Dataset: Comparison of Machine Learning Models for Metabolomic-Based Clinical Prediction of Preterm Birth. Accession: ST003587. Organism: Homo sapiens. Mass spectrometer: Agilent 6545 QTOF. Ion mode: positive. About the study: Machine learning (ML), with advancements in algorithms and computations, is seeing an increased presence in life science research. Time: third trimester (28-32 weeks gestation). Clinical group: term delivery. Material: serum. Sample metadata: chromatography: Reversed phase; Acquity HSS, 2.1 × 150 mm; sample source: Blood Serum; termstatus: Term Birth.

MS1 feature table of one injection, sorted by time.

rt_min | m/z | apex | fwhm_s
8.21 | 223.167 | 8.1e2 | 8
8.21 | 325.284 | 5.3e2 | 3
8.21 | 230.113 | 4.9e2 | 3
8.21 | 302.305 | 1.6e3 | 4
8.22 | 606.381 | 1.7e3 | 7
8.22 | 265.176 | 1.1e3 | 6
8.22 | 608.374 | 6.9e2 | 11
8.22 | 183.174 | 6.5e2 | 10
8.22 | 347.266 | 4.8e2 | 4
8.22 | 607.395 | 8.5e2 | 8
8.22 | 201.185 | 5.7e2 | 8
8.23 | 219.135 | 2.8e3 | 5
8.24 | 330.245 | 5.7e2 | 3
8.24 | 309.130 | 1.0e3 | 4
8.24 | 323.145 | 4.8e2 | 15
8.25 | 155.570 | 1.2e3 | 3
8.25 | 213.148 | 1.1e3 | 3
8.25 | 275.122 | 9.9e2 | 4
8.25 | 176.143 | 7.8e2 | 4
8.25 | 405.187 | 3.2e3 | 4
8.25 | 253.141 | 1.7e3 | 4
8.26 | 387.179 | 7.5e2 | 4
8.26 | 425.135 | 6.3e2 | 3
8.26 | 564.848 | 5.2e2 | 12
8.26 | 316.187 | 6.9e2 | 3
8.27 | 239.161 | 5.4e2 | 5
8.27 | 586.360 | 8.8e2 | 11
8.27 | 564.347 | 8.6e2 | 12
8.28 | 291.206 | 1.3e3 | 4
8.28 | 295.151 | 7.4e2 | 8
8.28 | 476.185 | 5.3e2 | 3
8.29 | 259.130 | 2.6e3 | 8
8.29 | 269.208 | 1.0e3 | 4
8.30 | 542.334 | 9.7e2 | 11
8.30 | 262.178 | 5.7e2 | 4
8.30 | 285.206 | 2.7e3 | 4
8.30 | 303.215 | 2.0e3 | 3
8.30 | 335.182 | 9.7e2 | 5
8.30 | 171.085 | 8.4e2 | 3
8.31 | 191.599 | 1.2e3 | 3
8.32 | 520.320 | 1.2e3 | 10
8.32 | 498.809 | 5.3e2 | 13
8.32 | 396.239 | 4.8e2 | 13
8.33 | 126.075 | 8.3e2 | 3
8.33 | 253.178 | 1.5e3 | 7
8.34 | 105.562 | 5.5e2 | 3
8.35 | 198.185 | 7.3e2 | 4
8.35 | 498.307 | 1.0e3 | 12
8.35 | 313.234 | 5.3e2 | 4
8.36 | 235.130 | 7.0e2 | 5
8.36 | 402.225 | 5.6e2 | 3
8.36 | 191.106 | 5.1e2 | 3
8.36 | 681.436 | 6.1e2 | 15
8.37 | 279.192 | 2.2e3 | 7
8.37 | 343.208 | 7.9e2 | 4
8.37 | 374.226 | 6.1e2 | 13
8.37 | 232.590 | 5.0e2 | 3
8.37 | 255.156 | 1.0e3 | 4
8.37 | 309.166 | 7.6e2 | 7
8.37 | 414.286 | 6.7e2 | 2
8.38 | 224.604 | 3.5e3 | 4
8.38 | 453.178 | 1.8e3 | 3
8.38 | 250.114 | 5.6e2 | 4
8.38 | 234.589 | 4.8e2 | 4
8.38 | 476.185 | 2.9e3 | 3
8.38 | 407.182 | 2.7e3 | 3
8.38 | 388.199 | 2.5e3 | 3
8.38 | 221.117 | 1.6e3 | 3
8.38 | 637.411 | 1.2e3 | 13
8.38 | 459.195 | 1.2e3 | 3
8.38 | 342.176 | 1.1e3 | 3
8.38 | 470.168 | 1.1e3 | 4
8.38 | 476.294 | 1.1e3 | 10
8.38 | 333.166 | 1.0e3 | 3
8.38 | 305.208 | 8.6e2 | 7
8.38 | 208.066 | 7.6e2 | 3
8.38 | 175.112 | 7.1e2 | 4
8.38 | 291.156 | 6.2e2 | 6
8.38 | 187.586 | 6.1e2 | 5
8.39 | 262.143 | 1.9e3 | 4
8.39 | 233.590 | 1.0e3 | 4
8.39 | 161.096 | 6.5e2 | 4
8.39 | 701.355 | 5.2e2 | 3
8.40 | 339.154 | 2.7e3 | 4
8.40 | 178.581 | 2.0e3 | 4
8.40 | 593.385 | 1.7e3 | 12
8.40 | 199.094 | 1.2e3 | 4
8.40 | 454.281 | 7.7e2 | 11
8.40 | 472.301 | 5.8e2 | 3
8.40 | 392.135 | 5.4e2 | 4
8.40 | 259.064 | 4.8e2 | 4
8.40 | 275.161 | 2.5e3 | 11
8.40 | 315.135 | 1.9e3 | 3
8.40 | 374.163 | 1.4e3 | 4
8.40 | 333.137 | 4.8e2 | 4
8.41 | 208.099 | 8.5e2 | 4
8.41 | 57.070 | 5.9e2 | 6
8.41 | 340.023 | 5.6e2 | 3
8.41 | 181.039 | 5.3e2 | 5
8.41 | 233.153 | 1.4e3 | 4
8.41 | 347.182 | 1.2e3 | 4
8.41 | 137.523 | 1.1e3 | 4
8.41 | 114.502 | 8.6e2 | 4
8.41 | 531.218 | 6.3e2 | 3
8.41 | 454.783 | 5.7e2 | 9
8.42 | 269.172 | 2.1e3 | 4
8.42 | 242.070 | 1.5e3 | 3
8.42 | 172.052 | 9.4e2 | 4
8.42 | 324.038 | 8.8e2 | 4
8.42 | 278.116 | 5.4e2 | 2
8.42 | 307.048 | 2.4e3 | 4
8.42 | 549.359 | 2.3e3 | 11
8.42 | 93.989 | 1.1e3 | 4
8.42 | 121.029 | 6.0e2 | 4
8.42 | 476.796 | 5.4e2 | 12
8.42 | 269.112 | 4.8e2 | 3
8.44 | 379.208 | 9.1e2 | 3
8.44 | 251.127 | 6.2e2 | 4
8.44 | 112.956 | 4.8e2 | 81
8.45 | 255.098 | 1.1e3 | 4
8.46 | 505.333 | 3.0e3 | 10
8.46 | 437.192 | 8.3e2 | 4
8.47 | 281.171 | 8.3e2 | 15
8.48 | 439.229 | 1.1e3 | 6
8.48 | 333.202 | 2.0e3 | 4
8.49 | 432.268 | 6.5e2 | 13
8.49 | 561.359 | 1.9e3 | 7
8.49 | 219.174 | 7.8e2 | 5
8.50 | 506.336 | 7.6e2 | 12
8.50 | 337.161 | 7.3e2 | 4
8.51 | 562.363 | 5.6e2 | 6
8.52 | 489.302 | 2.0e3 | 6
8.52 | 462.310 | 8.0e2 | 10
8.52 | 445.198 | 6.0e2 | 11
8.52 | 363.177 | 2.0e3 | 3
8.52 | 387.234 | 5.6e2 | 3
8.53 | 231.135 | 2.8e3 | 3
8.53 | 339.177 | 2.3e3 | 4
8.54 | 121.088 | 1.1e3 | 4
8.54 | 122.097 | 1.1e3 | 6
8.55 | 431.260 | 5.0e2 | 4
8.55 | 475.286 | 4.8e2 | 4
8.56 | 269.208 | 2.0e3 | 4
8.56 | 297.176 | 6.0e2 | 3
8.58 | 142.976 | 1.5e3 | 131
8.58 | 321.166 | 1.6e3 | 4
8.58 | 186.185 | 1.2e3 | 6
8.59 | 249.146 | 1.2e3 | 3
8.59 | 615.381 | 6.8e2 | 10
8.59 | 185.190 | 4.8e2 | 3
8.59 | 315.156 | 6.6e2 | 4
8.60 | 141.591 | 6.6e2 | 2
8.60 | 299.198 | 4.8e2 | 2
8.61 | 417.281 | 3.6e3 | 9
8.61 | 419.239 | 5.2e2 | 3
8.61 | 195.583 | 7.8e2 | 4
8.61 | 323.145 | 7.3e2 | 4
8.61 | 245.151 | 4.8e2 | 14
8.62 | 519.312 | 4.9e2 | 11
8.62 | 125.986 | 3.4e3 | 132
8.62 | 347.182 | 6.7e2 | 4
8.62 | 491.299 | 4.8e2 | 12
8.63 | 223.130 | 5.1e2 | 13
8.63 | 571.354 | 7.6e2 | 11
8.64 | 348.989 | 2.2e3 | 5
8.64 | 327.007 | 6.4e2 | 5
8.64 | 329.005 | 6.4e2 | 5
8.65 | 350.986 | 2.2e3 | 5
8.65 | 373.255 | 1.1e3 | 7
8.65 | 261.146 | 8.2e2 | 7
8.65 | 98.984 | 5.5e2 | 6
8.65 | 252.123 | 4.8e2 | 6
8.66 | 289.177 | 1.1e3 | 4
8.66 | 352.983 | 6.6e2 | 5
8.66 | 239.125 | 5.4e2 | 4
8.67 | 417.224 | 7.0e2 | 4
8.67 | 212.200 | 6.8e2 | 4
8.68 | 469.287 | 5.8e2 | 15
8.68 | 255.194 | 4.9e2 | 8
8.68 | 269.172 | 1.0e3 | 4
8.68 | 447.273 | 9.2e2 | 12
8.68 | 339.213 | 4.9e2 | 4
8.69 | 345.203 | 1.2e3 | 4
8.69 | 184.591 | 1.1e3 | 4
8.69 | 164.078 | 7.9e2 | 4
8.69 | 271.189 | 7.2e2 | 4
8.70 | 425.260 | 9.3e2 | 13
8.70 | 257.174 | 8.5e2 | 3
8.70 | 435.234 | 7.4e2 | 4
8.70 | 333.202 | 8.3e2 | 5
8.71 | 361.258 | 2.9e3 | 3
8.71 | 200.106 | 1.9e3 | 3
8.71 | 277.140 | 1.0e3 | 5
8.72 | 343.247 | 2.8e3 | 3
8.72 | 527.328 | 7.3e2 | 9
8.73 | 664.423 | 1.5e3 | 6
8.73 | 293.136 | 8.1e2 | 4
8.73 | 549.342 | 7.5e2 | 9
8.74 | 363.177 | 2.0e3 | 4
8.74 | 324.216 | 1.1e3 | 4
8.74 | 179.106 | 8.4e2 | 4
8.74 | 665.436 | 5.4e2 | 9
8.74 | 195.583 | 1.8e3 | 4
8.75 | 235.166 | 1.7e3 | 9
8.75 | 403.247 | 1.1e3 | 13
8.76 | 188.070 | 6.1e2 | 3
8.78 | 381.234 | 1.0e3 | 13
8.79 | 237.146 | 1.4e3 | 4
8.79 | 351.111 | 4.8e2 | 4
8.80 | 313.164 | 9.0e2 | 4
8.80 | 295.153 | 8.8e2 | 4
8.80 | 407.181 | 8.7e2 | 4
8.80 | 398.240 | 8.1e2 | 4
8.80 | 369.226 | 6.2e2 | 4
8.80 | 224.604 | 5.8e2 | 3
8.80 | 297.203 | 4.9e2 | 4
8.80 | 329.229 | 2.3e3 | 6
8.80 | 186.956 | 1.1e3 | 129
8.80 | 386.252 | 9.0e2 | 4
8.80 | 739.479 | 6.7e2 | 13
8.80 | 221.116 | 4.9e2 | 4
8.80 | 381.736 | 4.8e2 | 12
8.81 | 351.215 | 1.1e3 | 4
8.81 | 505.316 | 5.7e2 | 12
8.81 | 468.307 | 9.5e2 | 5
8.81 | 696.456 | 5.0e2 | 12
8.82 | 347.217 | 7.1e2 | 4
8.83 | 331.141 | 1.3e3 | 3
8.83 | 279.156 | 1.1e3 | 6
8.83 | 269.172 | 8.6e2 | 4
8.83 | 348.132 | 5.9e2 | 3
8.83 | 431.261 | 5.7e2 | 4
8.83 | 163.586 | 2.3e3 | 3
8.83 | 357.202 | 1.2e3 | 4
8.83 | 143.072 | 6.2e2 | 4
8.83 | 131.002 | 4.9e2 | 4
8.84 | 453.244 | 1.3e3 | 3
8.84 | 291.156 | 4.9e2 | 18
8.85 | 160.563 | 1.7e3 | 4
8.85 | 233.587 | 1.4e3 | 3
8.85 | 777.392 | 1.1e3 | 3
8.85 | 172.169 | 3.4e3 | 4
8.85 | 339.213 | 2.9e3 | 3
8.85 | 412.320 | 2.9e3 | 5
8.85 | 254.100 | 1.1e3 | 4
8.85 | 181.075 | 9.9e2 | 4
8.86 | 695.453 | 1.3e3 | 12
8.88 | 651.427 | 2.1e3 | 12
8.89 | 274.179 | 6.3e2 | 5
8.89 | 483.302 | 5.8e2 | 14
8.91 | 319.187 | 2.1e3 | 10
8.91 | 267.192 | 9.3e2 | 4
8.91 | 291.192 | 6.5e2 | 11
8.91 | 325.161 | 2.0e3 | 5
8.91 | 449.213 | 8.0e2 | 4
8.91 | 363.177 | 6.6e2 | 5
8.91 | 351.177 | 5.3e2 | 6
8.92 | 251.197 | 2.8e3 | 4
8.92 | 317.171 | 7.9e2 | 5
8.93 | 296.161 | 1.8e3 | 5
8.93 | 267.157 | 7.3e2 | 5
8.93 | 241.119 | 6.3e2 | 4
8.93 | 607.401 | 3.0e3 | 11
8.93 | 276.195 | 1.3e3 | 3
8.93 | 238.111 | 1.3e3 | 4
8.93 | 244.129 | 8.8e2 | 5
8.93 | 289.137 | 7.1e2 | 3
8.94 | 247.167 | 3.3e3 | 6
8.94 | 411.204 | 2.0e3 | 3
8.94 | 299.080 | 1.9e3 | 4
8.94 | 281.208 | 1.4e3 | 4
8.94 | 285.107 | 1.3e3 | 2
8.94 | 569.328 | 1.2e3 | 3
8.94 | 197.085 | 1.0e3 | 4
8.94 | 297.110 | 9.7e2 | 3
8.94 | 313.234 | 6.8e2 | 3
8.94 | 335.181 | 5.0e2 | 10
8.94 | 226.951 | 4.9e2 | 7
8.94 | 278.209 | 1.9e3 | 5
8.94 | 341.156 | 1.4e3 | 5
8.94 | 271.086 | 1.3e3 | 4
8.94 | 147.031 | 8.6e2 | 118
8.94 | 203.102 | 7.8e2 | 3
8.94 | 285.146 | 7.6e2 | 3
8.94 | 90.976 | 7.5e2 | 4
8.94 | 283.152 | 6.6e2 | 5
8.94 | 284.116 | 5.2e2 | 3
8.94 | 396.240 | 5.1e2 | 2
8.94 | 331.150 | 5.1e2 | 2
8.94 | 324.216 | 5.1e2 | 3
8.95 | 497.271 | 2.7e3 | 4
8.95 | 323.146 | 2.4e3 | 7
8.95 | 608.404 | 8.3e2 | 10
8.95 | 333.165 | 6.6e2 | 3
8.95 | 306.206 | 5.8e2 | 4
8.95 | 243.090 | 5.5e2 | 4
8.95 | 357.202 | 8.6e2 | 3
8.95 | 353.192 | 7.8e2 | 5
8.96 | 157.083 | 1.1e3 | 97
8.96 | 380.254 | 8.5e2 | 6
8.96 | 319.150 | 5.3e2 | 3
8.96 | 191.179 | 7.8e2 | 4
8.96 | 265.140 | 5.0e2 | 5
8.97 | 297.145 | 4.7e2 | 4
8.98 | 395.229 | 1.8e3 | 4
8.98 | 520.321 | 7.5e2 | 14
8.98 | 303.192 | 6.6e2 | 7
8.98 | 209.190 | 1.7e3 | 4
8.98 | 354.202 | 6.4e2 | 4
8.99 | 261.145 | 8.6e2 | 4
8.99 | 234.149 | 1.5e3 | 4
8.99 | 119.086 | 5.5e2 | 4
9.00 | 453.166 | 3.4e3 | 3
9.00 | 460.268 | 1.6e3 | 4
9.00 | 498.307 | 1.0e3 | 12
9.00 | 851.395 | 8.3e2 | 3
9.00 | 227.083 | 6.9e2 | 5
9.01 | 187.586 | 1.2e3 | 4
9.01 | 285.203 | 7.1e2 | 4
9.02 | 490.289 | 3.1e3 | 4
9.02 | 321.202 | 6.7e2 | 6
9.02 | 295.189 | 2.0e3 | 4
9.02 | 255.192 | 8.7e2 | 3
9.02 | 600.375 | 5.1e2 | 11
9.03 | 253.631 | 2.3e3 | 5
9.03 | 186.185 | 8.1e2 | 5
9.03 | 297.239 | 8.0e2 | 4
9.03 | 298.177 | 7.5e2 | 4
9.04 | 569.328 | 1.0e3 | 3
9.04 | 141.591 | 5.4e2 | 4
9.04 | 310.235 | 4.9e2 | 3
9.05 | 476.294 | 1.5e3 | 12
9.05 | 248.170 | 4.9e2 | 7
9.06 | 542.331 | 6.0e2 | 13
9.06 | 176.143 | 2.5e3 | 4
9.07 | 239.161 | 9.3e2 | 4
9.07 | 476.796 | 7.8e2 | 11
9.07 | 224.143 | 6.7e2 | 3
9.07 | 619.401 | 1.3e3 | 7
9.07 | 121.088 | 9.1e2 | 6
9.07 | 183.174 | 7.3e2 | 4
9.07 | 290.208 | 5.3e2 | 4
9.08 | 454.783 | 8.7e2 | 13
9.09 | 520.352 | 1.2e3 | 10
9.09 | 122.097 | 1.1e3 | 7
9.09 | 335.218 | 6.5e2 | 15
9.10 | 454.282 | 2.0e3 | 11
9.10 | 473.145 | 5.5e2 | 11
9.10 | 275.161 | 7.3e2 | 13
9.11 | 251.163 | 1.5e3 | 4
9.11 | 239.143 | 6.7e2 | 4
9.11 | 547.344 | 1.4e3 | 7
9.11 | 514.393 | 5.2e2 | 9
9.12 | 405.223 | 7.6e2 | 3
9.12 | 274.180 | 5.6e2 | 4
9.14 | 307.223 | 1.1e3 | 8
9.14 | 292.190 | 8.9e2 | 6
9.14 | 323.146 | 2.0e3 | 5
9.14 | 198.601 | 1.1e3 | 3
9.14 | 432.770 | 1.0e3 | 12
9.15 | 279.192 | 9.5e2 | 8
9.15 | 556.349 | 4.8e2 | 12
9.15 | 494.322 | 1.3e3 | 4
9.15 | 255.156 | 5.7e2 | 6
9.16 | 516.305 | 5.2e2 | 4
9.16 | 425.213 | 1.2e3 | 4
9.16 | 540.304 | 1.0e3 | 4
9.16 | 329.207 | 9.7e2 | 6
9.16 | 266.638 | 5.2e2 | 6
9.17 | 518.323 | 3.0e3 | 4
9.17 | 293.208 | 4.9e2 | 9
9.17 | 432.268 | 2.3e3 | 12
9.17 | 278.638 | 1.0e3 | 4
9.20 | 495.189 | 5.9e2 | 4
9.20 | 564.304 | 1.0e3 | 4
9.21 | 542.323 | 3.6e3 | 4
9.21 | 410.757 | 9.7e2 | 12
9.21 | 445.198 | 6.9e2 | 15
9.21 | 797.521 | 6.4e2 | 12
9.21 | 427.268 | 5.0e2 | 3
9.21 | 242.117 | 1.5e3 | 4
9.21 | 337.234 | 1.2e3 | 4
9.21 | 290.639 | 1.2e3 | 4
9.21 | 324.141 | 9.0e2 | 4
9.22 | 445.278 | 1.7e3 | 3
9.22 | 365.171 | 1.6e3 | 4
9.22 | 235.166 | 9.0e2 | 11
9.22 | 319.187 | 1.7e3 | 4
9.23 | 410.255 | 2.4e3 | 13
9.23 | 722.464 | 8.3e2 | 7
9.25 | 311.218 | 6.9e2 | 6
9.25 | 397.254 | 1.6e3 | 3
9.25 | 511.286 | 8.5e2 | 5
9.25 | 278.175 | 7.2e2 | 5
9.27 | 439.229 | 2.7e3 | 4
9.27 | 265.178 | 5.3e2 | 8
9.28 | 153.591 | 6.0e2 | 4
9.28 | 571.856 | 4.9e2 | 13
9.28 | 388.242 | 2.1e3 | 11
9.28 | 753.495 | 1.3e3 | 11
